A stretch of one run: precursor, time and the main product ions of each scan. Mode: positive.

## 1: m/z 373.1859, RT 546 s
# BIG PEAKS (above 30% of base peak)
111.0442 187.0968 373.1871
# MID-SIZE PEAKS (5-30%)
83.0494 101.0599 129.0548 147.0654 169.0862 227.1281 245.1385
# SMALL PEAKS (below 5%)
95.0857

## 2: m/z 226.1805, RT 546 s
# BIG PEAKS (above 30% of base peak)
180.1750 226.1804
# MID-SIZE PEAKS (5-30%)
81.0702 83.0858 93.0701 95.0858 97.1014 107.0858 121.1013 162.0078 163.1484 173.1330 181.1590 198.1853

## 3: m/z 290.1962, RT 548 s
# BIG PEAKS (above 30% of base peak)
163.1119 181.1224 191.1068 227.1281 241.1436
# MID-SIZE PEAKS (5-30%)
109.1013 111.0441 135.1169 145.1013 153.1275 173.0963 209.1174
# SMALL PEAKS (below 5%)
111.0805 121.1012

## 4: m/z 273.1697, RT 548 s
# BIG PEAKS (above 30% of base peak)
111.0442 153.1276 163.1120 181.1225 191.1068 227.1281
# MID-SIZE PEAKS (5-30%)
83.0493 109.1013 111.0805 135.1169 145.1013 173.0963 209.1174 241.1434

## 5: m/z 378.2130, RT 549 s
# BIG PEAKS (above 30% of base peak)
111.0441 201.1121
# MID-SIZE PEAKS (5-30%)
115.0754 129.0546 143.0703 161.0810
# SMALL PEAKS (below 5%)
83.0493 169.0860

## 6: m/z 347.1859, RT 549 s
# BIG PEAKS (above 30% of base peak)
109.1014 315.1588 347.1851
# MID-SIZE PEAKS (5-30%)
107.0856 109.0649 157.1015 159.1169 199.1119 227.1073 227.1432 269.1537 287.1643 301.1796 329.1753

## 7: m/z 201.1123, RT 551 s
# BIG PEAKS (above 30% of base peak)
111.0442 115.0755 129.0547 201.1122
# MID-SIZE PEAKS (5-30%)
83.0494 97.0650 143.0704 161.0811 169.0862
# SMALL PEAKS (below 5%)
95.0857 141.0911

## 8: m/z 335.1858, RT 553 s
# BIG PEAKS (above 30% of base peak)
119.0857 157.1017 159.1174 173.1330 183.1175 215.1074 243.1381 245.1541 257.1540 275.1644 303.1590 303.1953 317.1748 335.1869

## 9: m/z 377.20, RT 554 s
# BIG PEAKS (above 30% of base peak)
119.0857 129.0185 133.1017 211.1132 281.1543 285.1490 299.1644 303.1592 345.1702 359.1859 377.1953
# MID-SIZE PEAKS (5-30%)
95.0856 107.0858 145.1015

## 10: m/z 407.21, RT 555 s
# BIG PEAKS (above 30% of base peak)
109.0650 315.1594 329.1747 375.1821 407.2070
# MID-SIZE PEAKS (5-30%)
107.0856 119.0859 121.1014 133.1014 157.1017 227.1441 241.1231 297.1482 347.1866

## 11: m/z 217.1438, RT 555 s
# BIG PEAKS (above 30% of base peak)
97.1013 125.0962 203.1279
# MID-SIZE PEAKS (5-30%)
79.0545 81.0701 83.0857 93.0700 107.0856 135.0805 153.0911 157.1225
# SMALL PEAKS (below 5%)
171.1018

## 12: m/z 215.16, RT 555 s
# BIG PEAKS (above 30% of base peak)
83.0857 116.0530 215.1583
# MID-SIZE PEAKS (5-30%)
88.0217 142.0686

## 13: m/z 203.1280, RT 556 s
# BIG PEAKS (above 30% of base peak)
97.1013 107.0857 125.0963
# MID-SIZE PEAKS (5-30%)
79.0545 81.0702 83.0858 93.0700 135.0806 153.0912 157.1225 203.1276
# SMALL PEAKS (below 5%)
171.1017 189.1126

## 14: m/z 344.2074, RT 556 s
# BIG PEAKS (above 30% of base peak)
217.1226 235.1331 245.1173 263.1278 281.1382 295.1538 313.1643
# MID-SIZE PEAKS (5-30%)
171.1169 189.1275 219.1383 249.1486 267.1591 277.1434 327.1805

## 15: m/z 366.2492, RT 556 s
# BIG PEAKS (above 30% of base peak)
187.0966
# MID-SIZE PEAKS (5-30%)
111.0441 115.0754 143.0704 155.0704 207.1593 261.1333
# SMALL PEAKS (below 5%)
89.0598 101.0962

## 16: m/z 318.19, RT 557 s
# BIG PEAKS (above 30% of base peak)
113.0599
# MID-SIZE PEAKS (5-30%)
177.0913 205.0860 209.1175 219.1748
# SMALL PEAKS (below 5%)
100.1123 241.1423

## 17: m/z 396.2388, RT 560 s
# BIG PEAKS (above 30% of base peak)
301.1796 347.1857 379.2122
# MID-SIZE PEAKS (5-30%)
135.1168 209.1531 217.1223 273.1851 283.1691 291.1956 305.1388 319.1908 329.1748 347.1478 361.2014

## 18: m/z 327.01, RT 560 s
# BIG PEAKS (above 30% of base peak)
98.9843
# MID-SIZE PEAKS (5-30%)
174.9924
# SMALL PEAKS (below 5%)
217.1225 245.1173 250.9998 263.1271

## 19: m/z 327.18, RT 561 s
# BIG PEAKS (above 30% of base peak)
98.9843
# MID-SIZE PEAKS (5-30%)
174.9924 217.1224 263.1266 327.1800
# SMALL PEAKS (below 5%)
171.1172 189.1277 203.1066 235.1323 249.1502 289.1413

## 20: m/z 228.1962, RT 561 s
# BIG PEAKS (above 30% of base peak)
81.0701 83.0857 95.0856 109.1013 175.1483 193.1588
# MID-SIZE PEAKS (5-30%)
93.0700 97.1012 111.0805 119.0856 133.1012 147.1169 151.1483 228.1959

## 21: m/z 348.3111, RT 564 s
# BIG PEAKS (above 30% of base peak)
118.0864 348.3150
# MID-SIZE PEAKS (5-30%)
85.1014 88.0759 144.1022 162.1128
# SMALL PEAKS (below 5%)
100.0759 102.0916 173.0815 201.0760 222.1492 257.1381 330.3011 331.1933

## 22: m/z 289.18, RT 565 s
# BIG PEAKS (above 30% of base peak)
229.1232 271.1695 289.1801
# MID-SIZE PEAKS (5-30%)
107.0859 119.0859 145.1014 157.1016 159.1173 171.1173 183.1174 187.1120 215.1068 227.1802 243.1752

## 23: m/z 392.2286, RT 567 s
# BIG PEAKS (above 30% of base peak)
111.0442 143.0705 161.0811 215.1283
# MID-SIZE PEAKS (5-30%)
83.0494 97.0650 115.0755 129.0548 183.1019 361.1866

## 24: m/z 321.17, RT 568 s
# BIG PEAKS (above 30% of base peak)
93.0701 119.0857 133.1015 145.1012 159.1172 173.1329 187.1121 201.1277 229.1228 243.1380 261.1484 289.1434 303.1947 321.1687

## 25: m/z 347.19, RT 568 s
# BIG PEAKS (above 30% of base peak)
107.0857 119.0857 121.1014 157.1017 255.1388 269.1540 270.1572 287.1645 315.1593 329.1747 329.2880 347.1856
# MID-SIZE PEAKS (5-30%)
171.1177 213.1275

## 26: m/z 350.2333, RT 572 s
# BIG PEAKS (above 30% of base peak)
297.1851 315.1958 333.2061
# MID-SIZE PEAKS (5-30%)
113.0600 173.1330 213.1282 215.1435 241.1227 255.1743 269.1907 273.1851 287.2010 301.1438 350.2364

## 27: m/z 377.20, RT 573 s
# BIG PEAKS (above 30% of base peak)
95.0857 119.0857 225.1289 239.1439 257.1540 285.1490 299.1644 317.1751 345.1700 359.1850 377.1963
# MID-SIZE PEAKS (5-30%)
107.0856 243.1382 271.1694

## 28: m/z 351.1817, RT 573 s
# BIG PEAKS (above 30% of base peak)
83.0494 95.0856 107.0859 109.1013 119.0858 133.1012 145.1015 171.1171 199.1117 259.1336 273.1487 301.1434 319.1541 351.1821

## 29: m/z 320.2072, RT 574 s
# BIG PEAKS (above 30% of base peak)
83.0858 111.0443 111.0806 115.0756 129.0548 143.0705 143.1069 161.0812
# MID-SIZE PEAKS (5-30%)
83.0494 97.0650 101.0598 129.0912 253.1440 289.1648

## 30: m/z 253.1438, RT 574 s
# BIG PEAKS (above 30% of base peak)
137.0600 179.1070 221.1180
# MID-SIZE PEAKS (5-30%)
95.0493 95.0857 119.0858 133.1015 161.0963 165.0550 165.0914 175.1124 193.1228 203.1800 253.1426

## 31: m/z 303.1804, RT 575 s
# BIG PEAKS (above 30% of base peak)
81.0702 83.0857 93.0701 95.0857 111.0442 111.0807 115.0756 119.0857 133.1014 143.0705 161.0813 191.1071 221.1540 243.1382

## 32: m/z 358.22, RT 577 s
# BIG PEAKS (above 30% of base peak)
231.1383 249.1488 263.1645 277.1436 309.1696 327.1805
# MID-SIZE PEAKS (5-30%)
185.1327 203.1435 213.1278 233.1540 259.1331 265.1801 291.1596 295.1536

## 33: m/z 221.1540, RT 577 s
# BIG PEAKS (above 30% of base peak)
221.1541
# MID-SIZE PEAKS (5-30%)
119.0858 133.1014 147.1171 161.0967 161.1328 189.1277
# SMALL PEAKS (below 5%)
105.0700 119.0494 120.0527 151.0755 175.1487 189.0916 203.1438

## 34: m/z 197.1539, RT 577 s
# BIG PEAKS (above 30% of base peak)
197.1537
# MID-SIZE PEAKS (5-30%)
81.0700 83.0857 95.0856 109.0651 109.1014 119.0854 123.0806 127.0755 137.0967 151.1486 179.1068
# SMALL PEAKS (below 5%)
97.1013 137.0599

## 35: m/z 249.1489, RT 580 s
# BIG PEAKS (above 30% of base peak)
249.1489
# MID-SIZE PEAKS (5-30%)
105.0700 119.0858 133.1014 147.1170 157.1017 171.1172 175.1123 175.1489 189.0917 189.1280 205.0863 217.1231 231.1383

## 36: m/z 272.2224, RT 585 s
# BIG PEAKS (above 30% of base peak)
130.1592 212.2013 240.1962
# MID-SIZE PEAKS (5-30%)
272.2226
# SMALL PEAKS (below 5%)
111.0442

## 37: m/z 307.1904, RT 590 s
# BIG PEAKS (above 30% of base peak)
95.0857 107.0858 119.0858 145.1015 159.1172 229.1593 257.1542 275.1641 307.1899
# MID-SIZE PEAKS (5-30%)
173.0964 187.1491 211.1485 247.1705 289.1798

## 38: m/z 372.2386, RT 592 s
# BIG PEAKS (above 30% of base peak)
245.1537 263.1641 273.1485 277.1797 291.1590 323.1854 341.1963
# MID-SIZE PEAKS (5-30%)
147.0805 199.1482 217.1589 227.1433 247.1694 279.1953 305.1746

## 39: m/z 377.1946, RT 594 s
# BIG PEAKS (above 30% of base peak)
377.1934
# MID-SIZE PEAKS (5-30%)
95.0857 107.0856 109.1015 119.0856 133.1014 157.1016 159.1174 257.1534 267.1381 285.1480 299.1635 317.1745 345.1698

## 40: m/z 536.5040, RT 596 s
# BIG PEAKS (above 30% of base peak)
262.2531
# MID-SIZE PEAKS (5-30%)
94.0652 250.2532 280.2634 518.4935
# SMALL PEAKS (below 5%)
81.0701 91.0543 93.0700 95.0856 119.0857 256.2638

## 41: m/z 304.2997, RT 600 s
# BIG PEAKS (above 30% of base peak)
91.0543 304.2997
# MID-SIZE PEAKS (5-30%)
212.2376

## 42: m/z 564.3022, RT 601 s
# BIG PEAKS (above 30% of base peak)
201.1124
# MID-SIZE PEAKS (5-30%)
111.0442 115.0755 129.0548 143.0705 387.2021
# SMALL PEAKS (below 5%)
83.0495 97.0649 161.0811 169.0864

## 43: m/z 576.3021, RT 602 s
# BIG PEAKS (above 30% of base peak)
111.0442 187.0968 559.2761
# MID-SIZE PEAKS (5-30%)
83.0494 101.0599 129.0547 169.0862 227.1281 373.1863
# SMALL PEAKS (below 5%)
147.0654 245.1390

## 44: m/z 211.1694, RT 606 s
# BIG PEAKS (above 30% of base peak)
95.0856 109.1013 123.0806 127.0755 165.1640 211.1694
# MID-SIZE PEAKS (5-30%)
81.0701 83.0857 85.1014 97.1013 109.0650 123.1169 137.0963 141.0912

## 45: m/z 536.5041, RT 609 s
# BIG PEAKS (above 30% of base peak)
262.2532
# MID-SIZE PEAKS (5-30%)
94.0653 250.2532 280.2636 518.4940
# SMALL PEAKS (below 5%)
81.0702 93.0700 95.0856 119.0857 256.2638

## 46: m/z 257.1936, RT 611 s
# BIG PEAKS (above 30% of base peak)
257.1935
# MID-SIZE PEAKS (5-30%)
81.0701 83.0858 95.0857 97.1013 109.1013 111.1170 123.1169
# SMALL PEAKS (below 5%)
77.0059 133.0683 137.1326 147.1169 151.1483 207.2110

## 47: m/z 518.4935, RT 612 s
# BIG PEAKS (above 30% of base peak)
262.2532
# MID-SIZE PEAKS (5-30%)
94.0653 250.2532 280.2636
# SMALL PEAKS (below 5%)
79.0545 81.0702 91.0543 93.0701 95.0858 119.0857 121.1014 256.2637 518.4955

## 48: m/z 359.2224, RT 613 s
# BIG PEAKS (above 30% of base peak)
81.0702 95.0856 105.0700 107.0855 109.1014 119.0857 133.1013 145.1012 157.1014 171.1172 197.1332 243.1379 299.2007 359.2219

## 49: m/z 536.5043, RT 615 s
# BIG PEAKS (above 30% of base peak)
262.2530
# MID-SIZE PEAKS (5-30%)
94.0652 250.2531 280.2634 518.4935
# SMALL PEAKS (below 5%)
81.0701 93.0700 95.0856 119.0856 256.2636

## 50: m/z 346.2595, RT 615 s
# BIG PEAKS (above 30% of base peak)
113.0598 201.1639 219.1747 251.2008
# MID-SIZE PEAKS (5-30%)
81.0701 95.0856 109.1013 121.1013 135.1169 139.0755 141.0911 153.0912 265.1799 297.2063

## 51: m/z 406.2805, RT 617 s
# BIG PEAKS (above 30% of base peak)
185.1538
# MID-SIZE PEAKS (5-30%)
127.1119 371.2438
# SMALL PEAKS (below 5%)
109.1013 111.0441 245.1383

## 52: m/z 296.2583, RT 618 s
# BIG PEAKS (above 30% of base peak)
81.0701 83.0860 93.0701 95.0856 107.0855 109.1013 121.1013 135.1170 149.1334 153.1279 233.2269 246.2297 261.2220 279.2315

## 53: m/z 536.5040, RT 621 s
# BIG PEAKS (above 30% of base peak)
262.2531
# MID-SIZE PEAKS (5-30%)
94.0652 250.2531 280.2635 518.4935
# SMALL PEAKS (below 5%)
81.0701 93.0700 95.0856 119.0857 256.2639

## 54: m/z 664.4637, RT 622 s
# BIG PEAKS (above 30% of base peak)
89.0599 133.0861 270.3156 277.2163
# MID-SIZE PEAKS (5-30%)
87.0442 121.0649 147.0808 165.0914 177.1126 209.1175 233.1905 523.4740 647.4371 664.4586

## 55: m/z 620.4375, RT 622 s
# BIG PEAKS (above 30% of base peak)
89.0599 133.0861 233.1903 277.2162
# MID-SIZE PEAKS (5-30%)
87.0442 121.0649 147.0807 165.0911 177.1127 217.1228 270.3156 491.2848 603.4114 620.4384

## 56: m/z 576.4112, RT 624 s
# BIG PEAKS (above 30% of base peak)
89.0599 121.0650 133.0861 233.1904 270.3156 277.2163
# MID-SIZE PEAKS (5-30%)
87.0443 147.0807 165.0913 177.1128 209.1173 321.2435 447.2601 559.3847

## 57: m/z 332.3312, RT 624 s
# BIG PEAKS (above 30% of base peak)
91.0544 332.3314
# MID-SIZE PEAKS (5-30%)
240.2689

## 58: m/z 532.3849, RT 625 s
# BIG PEAKS (above 30% of base peak)
89.0599 121.0649 133.0861 165.0913 233.1904 277.2162 403.2333 515.3589
# MID-SIZE PEAKS (5-30%)
87.0442 93.0701 147.0805 177.1125 209.1171 321.2427

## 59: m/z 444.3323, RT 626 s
# BIG PEAKS (above 30% of base peak)
89.0599 121.0649 133.0861 165.0913 315.1805
# MID-SIZE PEAKS (5-30%)
93.0700 147.0805 177.1127 209.1175 233.1903 277.2163 427.3061
# SMALL PEAKS (below 5%)
227.1280 271.1535

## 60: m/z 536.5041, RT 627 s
# BIG PEAKS (above 30% of base peak)
262.2532
# MID-SIZE PEAKS (5-30%)
94.0653 250.2532 280.2636 518.4937
# SMALL PEAKS (below 5%)
81.0701 93.0700 95.0857 119.0857 256.2638

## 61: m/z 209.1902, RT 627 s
# BIG PEAKS (above 30% of base peak)
167.1433 209.1902
# MID-SIZE PEAKS (5-30%)
83.0494 83.0857 95.0857 97.0650 107.0856 109.1014 111.0806 123.0806 125.0962 135.1169 153.1276
# SMALL PEAKS (below 5%)
139.1119

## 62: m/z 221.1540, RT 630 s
# BIG PEAKS (above 30% of base peak)
165.0912 193.1590 221.1539
# MID-SIZE PEAKS (5-30%)
105.0697 107.0858 109.1015 119.0857 121.1012 147.0805 147.1169 153.0910 161.1333 163.1481 203.1429

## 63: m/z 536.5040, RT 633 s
# BIG PEAKS (above 30% of base peak)
262.2530
# MID-SIZE PEAKS (5-30%)
94.0652 250.2531 280.2634 518.4939
# SMALL PEAKS (below 5%)
81.0701 93.0700 95.0856 119.0857

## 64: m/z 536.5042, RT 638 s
# BIG PEAKS (above 30% of base peak)
262.2531
# MID-SIZE PEAKS (5-30%)
80.0497 94.0653 280.2635 518.4936
# SMALL PEAKS (below 5%)
79.0545 81.0702 91.0543 93.0701 95.0856 96.0808 105.0700 119.0857 133.1012

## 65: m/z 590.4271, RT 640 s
# BIG PEAKS (above 30% of base peak)
89.0599 133.0861 291.2319
# MID-SIZE PEAKS (5-30%)
85.1014 87.0442 121.0649 147.0806 149.0964 165.0913 177.1124 247.2058 335.2584 447.2594 573.4006

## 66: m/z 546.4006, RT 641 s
# BIG PEAKS (above 30% of base peak)
89.0599 121.0649 133.0861 291.2319
# MID-SIZE PEAKS (5-30%)
85.1013 87.0442 147.0807 149.0963 165.0913 177.1125 209.1173 247.2058 403.2332 529.3741

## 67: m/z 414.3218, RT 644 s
# BIG PEAKS (above 30% of base peak)
89.0599 121.0649 165.0913 271.1541
# MID-SIZE PEAKS (5-30%)
85.1014 93.0700 133.0861 147.0806 177.1124 209.1174 247.2058 291.2316 397.2953
# SMALL PEAKS (below 5%)
183.1017

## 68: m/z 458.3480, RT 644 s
# BIG PEAKS (above 30% of base peak)
89.0599 121.0649 133.0861 165.0913 315.1805
# MID-SIZE PEAKS (5-30%)
85.1014 93.0700 147.0806 149.0965 177.1128 209.1173 247.2060 291.2318 441.3212

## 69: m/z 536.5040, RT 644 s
# BIG PEAKS (above 30% of base peak)
94.0653 262.2532
# MID-SIZE PEAKS (5-30%)
80.0498 93.0701 96.0809 280.2636 518.4939
# SMALL PEAKS (below 5%)
81.0701 82.0654 91.0544 95.0856 105.0701 119.0857 133.1014

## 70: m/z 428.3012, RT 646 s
# BIG PEAKS (above 30% of base peak)
117.0546
# MID-SIZE PEAKS (5-30%)
87.0442 121.0648 165.0911 277.2160 299.1487
# SMALL PEAKS (below 5%)
135.0805 221.1174 233.1901 428.3004

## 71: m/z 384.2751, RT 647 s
# BIG PEAKS (above 30% of base peak)
117.0546 255.1227
# MID-SIZE PEAKS (5-30%)
121.0647 133.0648 149.0961 177.0911
# SMALL PEAKS (below 5%)
135.0804

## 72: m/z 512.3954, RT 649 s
# BIG PEAKS (above 30% of base peak)
142.1593 170.1178
# MID-SIZE PEAKS (5-30%)
97.1013 107.0857 109.1013 125.0963 153.0912 186.1491 202.1439 233.2267 279.2320 294.2428 311.2579 326.2693

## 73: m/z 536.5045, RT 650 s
# BIG PEAKS (above 30% of base peak)
94.0653 262.2532
# MID-SIZE PEAKS (5-30%)
80.0498 81.0701 91.0544 93.0700 96.0809 280.2636 518.4938
# SMALL PEAKS (below 5%)
82.0653 95.0857 105.0701 119.0857 133.1014

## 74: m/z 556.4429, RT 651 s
# BIG PEAKS (above 30% of base peak)
89.0598 133.0861
# MID-SIZE PEAKS (5-30%)
85.1014 87.0442 117.0911 177.1124 257.2477 539.4158
# SMALL PEAKS (below 5%)
97.1013 111.1170 221.1387 301.2737 371.2280

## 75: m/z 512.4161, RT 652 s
# BIG PEAKS (above 30% of base peak)
89.0598 133.0861
# MID-SIZE PEAKS (5-30%)
85.1014 117.0911 177.1124 257.2477 327.2014 495.3895
# SMALL PEAKS (below 5%)
87.0442 97.1013 111.1170 301.2737

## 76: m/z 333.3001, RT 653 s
# BIG PEAKS (above 30% of base peak)
85.1014 89.0599 151.0968
# MID-SIZE PEAKS (5-30%)
107.0704 133.0861 283.2420
# SMALL PEAKS (below 5%)
93.0702 95.0856 107.0856 119.0857 121.1012 133.1008 145.1014 301.2160

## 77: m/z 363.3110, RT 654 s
# BIG PEAKS (above 30% of base peak)
89.0600 133.0862
# MID-SIZE PEAKS (5-30%)
85.1015 107.0705 151.0969 177.1125 195.1232 363.3123

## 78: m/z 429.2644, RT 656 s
# BIG PEAKS (above 30% of base peak)
411.2536 429.2646
# MID-SIZE PEAKS (5-30%)
95.0858 133.1015 213.1641 227.1435 269.1541 333.2214 351.2326 357.2434 361.2172 379.2276 393.2432 397.2386

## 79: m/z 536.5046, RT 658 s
# BIG PEAKS (above 30% of base peak)
94.0653 262.2533
# MID-SIZE PEAKS (5-30%)
80.0498 81.0702 82.0655 91.0544 93.0701 96.0810 119.0856 133.1014 280.2637 518.4946
# SMALL PEAKS (below 5%)
79.0546 95.0856

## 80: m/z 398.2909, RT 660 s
# BIG PEAKS (above 30% of base peak)
117.0548 255.1231
# MID-SIZE PEAKS (5-30%)
85.1014 121.0650 133.0651 149.0964 177.0914
# SMALL PEAKS (below 5%)
135.0807 165.0913

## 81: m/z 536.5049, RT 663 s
# BIG PEAKS (above 30% of base peak)
262.2532
# MID-SIZE PEAKS (5-30%)
80.0498 94.0653 280.2637 518.4932
# SMALL PEAKS (below 5%)
79.0546 81.0702 82.0654 91.0544 93.0700 95.0858 96.0809 105.0700 119.0857

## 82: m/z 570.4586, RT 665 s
# BIG PEAKS (above 30% of base peak)
89.0599 133.0861
# MID-SIZE PEAKS (5-30%)
85.1014 87.0443 117.0912 177.1124 227.2011 271.2634 371.2278 553.4330
# SMALL PEAKS (below 5%)
111.1169 215.1284 221.1385 315.2893

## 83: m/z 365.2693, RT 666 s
# BIG PEAKS (above 30% of base peak)
333.2428
# MID-SIZE PEAKS (5-30%)
93.0701 95.0857 107.0856 109.0651 109.1013 119.0857 133.1014 135.0806 137.0964 149.0965 151.1121 177.1276 324.2441

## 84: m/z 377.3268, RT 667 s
# BIG PEAKS (above 30% of base peak)
89.0599 133.0862
# MID-SIZE PEAKS (5-30%)
85.1014 107.0704 151.0968 177.1127 195.1230
# SMALL PEAKS (below 5%)
97.1015 219.1374 336.2450 345.2437 377.3299

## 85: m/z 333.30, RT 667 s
# BIG PEAKS (above 30% of base peak)
89.0599 151.0968
# MID-SIZE PEAKS (5-30%)
85.1014 107.0704 133.0861 149.0964
# SMALL PEAKS (below 5%)
163.1123

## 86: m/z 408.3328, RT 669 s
# BIG PEAKS (above 30% of base peak)
117.0548
# MID-SIZE PEAKS (5-30%)
85.1014 89.0599 163.0968 223.1181
# SMALL PEAKS (below 5%)
87.0443 161.0813 257.2477

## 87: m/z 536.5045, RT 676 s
# BIG PEAKS (above 30% of base peak)
94.0653 262.2532
# MID-SIZE PEAKS (5-30%)
80.0498 81.0703 91.0542 93.0700 95.0858 96.0809 105.0696 119.0854 133.1014 280.2633 518.4950
# SMALL PEAKS (below 5%)
122.0966

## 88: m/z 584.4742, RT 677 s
# BIG PEAKS (above 30% of base peak)
89.0599 133.0861
# MID-SIZE PEAKS (5-30%)
85.1014 97.1014 117.0911 177.1125 285.2791 371.2280 567.4479
# SMALL PEAKS (below 5%)
83.0858 87.0443 447.3475

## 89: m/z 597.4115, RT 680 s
# BIG PEAKS (above 30% of base peak)
265.2165 316.1757 580.3851
# MID-SIZE PEAKS (5-30%)
81.0701 95.0857 107.0857 137.1327 155.1069 155.1432 209.1903 219.2111 247.2059 334.2744 426.2482

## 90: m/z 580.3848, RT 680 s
# BIG PEAKS (above 30% of base peak)
81.0701 95.0857 137.1326 155.1068 155.1432 247.2056 265.2165 316.1759 334.2738 580.3859
# MID-SIZE PEAKS (5-30%)
109.1014 121.1011 209.1902 219.2108

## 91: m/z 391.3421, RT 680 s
# BIG PEAKS (above 30% of base peak)
89.0599 133.0861
# MID-SIZE PEAKS (5-30%)
85.1014 107.0704 151.0967 177.1124 195.1230
# SMALL PEAKS (below 5%)
97.1012 373.2164 391.3400

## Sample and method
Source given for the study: environmental samples
Mass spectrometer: Q Exactive
Extract: solid-phase extraction (PPL)
Setting: coral reef, Moorea
Material: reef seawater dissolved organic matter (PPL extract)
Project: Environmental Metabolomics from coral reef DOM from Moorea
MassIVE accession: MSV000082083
